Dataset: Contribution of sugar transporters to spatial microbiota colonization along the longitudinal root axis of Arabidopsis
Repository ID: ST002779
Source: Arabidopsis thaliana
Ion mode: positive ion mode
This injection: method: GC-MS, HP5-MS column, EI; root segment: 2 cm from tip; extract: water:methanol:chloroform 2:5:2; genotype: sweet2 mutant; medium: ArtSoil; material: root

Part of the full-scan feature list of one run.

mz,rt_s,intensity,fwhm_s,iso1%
131.0,814,5.3e4,2,-
74.1,814,3.8e4,2,-
229.1,814,3.8e4,2,-
145.1,814,3.5e4,2,-
126.1,814,3.0e4,2,-
227.1,814,2.9e4,2,-
133.0,814,2.8e4,2,-
100.0,814,2.7e4,2,-
114.1,814,2.7e4,2,-
139.0,814,2.5e4,2,-
204.1,814,2.4e4,2,-
230.1,814,2.3e4,2,-
301.1,814,2.2e4,2,33
273.1,814,2.0e4,2,25
362.2,814,2.0e4,2,34
130.0,814,1.8e4,2,-
116.0,814,1.8e4,2,-
142.0,814,1.8e4,2,-
115.0,814,1.8e4,2,-
188.1,814,1.6e4,2,-
129.0,814,1.9e4,2,-
257.1,814,1.8e4,3,-
232.1,814,3.5e4,2,25
217.1,815,2.9e5,1,27
450.2,815,2.5e4,2,44
191.1,815,1.9e4,1,21
305.1,815,1.7e4,1,32
292.1,817,2.0e4,2,32
295.1,821,4.5e4,2,25
77.0,829,2.6e4,3,-
121.0,829,2.3e4,2,11
120.0,829,2.0e4,2,-
214.1,830,3.0e4,2,16
334.2,831,1.7e4,2,31
73.1,833,1.0e5,2,10
221.1,833,6.8e4,2,24
281.0,833,3.7e4,2,29
429.1,833,1.3e5,2,42
355.1,833,7.4e4,2,36
341.0,833,5.0e4,2,33
